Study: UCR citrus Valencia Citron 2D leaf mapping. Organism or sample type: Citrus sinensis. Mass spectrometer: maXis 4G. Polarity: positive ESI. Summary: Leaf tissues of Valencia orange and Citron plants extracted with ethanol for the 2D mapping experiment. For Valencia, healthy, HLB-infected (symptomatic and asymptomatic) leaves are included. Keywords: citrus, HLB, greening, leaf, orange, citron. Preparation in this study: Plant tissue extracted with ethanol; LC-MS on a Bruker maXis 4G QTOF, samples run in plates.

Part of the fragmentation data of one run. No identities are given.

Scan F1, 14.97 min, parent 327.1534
-----
[263.903, 999];
[281.913, 842];
[282.878, 470];
[239.072, 462];
[245.900, 380];
[271.091, 380];
[285.114, 380];
[213.055, 298];
[159.976, 276];
[264.873, 261];
[183.971, 239];
[285.087, 239];
[241.051, 224];
[120.027, 216]
-----

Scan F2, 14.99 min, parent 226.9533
-----
[186.954, 999];
[181.950, 759];
[163.938, 638];
[175.038, 479];
[174.984, 457];
[204.963, 430];
[128.952, 402];
[90.946, 371];
[159.043, 325];
[226.954, 303];
[187.039, 285];
[145.932, 271];
[143.957, 262];
[203.937, 249]
-----

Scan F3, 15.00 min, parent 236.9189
-----
[213.924, 999];
[168.925, 475];
[186.933, 349];
[203.936, 311];
[169.929, 285];
[231.934, 242];
[195.915, 185];
[214.920, 121];
[167.914, 105];
[208.969, 99];
[211.921, 97];
[150.913, 91];
[112.965, 86];
[185.933, 83]
-----

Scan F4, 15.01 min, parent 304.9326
-----
[263.904, 999];
[253.880, 734];
[281.916, 558];
[264.906, 329];
[227.883, 309];
[226.896, 297];
[280.869, 209];
[245.898, 205];
[213.888, 193];
[197.891, 177];
[299.929, 165];
[298.876, 160];
[113.874, 156];
[281.879, 148]
-----

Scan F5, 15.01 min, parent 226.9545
-----
[163.937, 999];
[181.951, 999];
[186.954, 957];
[204.963, 610];
[179.953, 547];
[174.984, 458];
[135.942, 436];
[107.951, 389];
[203.941, 389];
[157.064, 352];
[185.057, 331];
[114.966, 315];
[131.051, 300];
[153.069, 284]
-----

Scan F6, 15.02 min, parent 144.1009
-----
[97.969, 999];
[84.961, 844];
[131.976, 825];
[144.100, 764];
[113.964, 718];
[121.966, 399];
[122.019, 389];
[118.944, 347];
[98.973, 244];
[90.949, 206];
[116.970, 197];
[123.964, 188];
[115.948, 174];
[115.977, 164]
-----
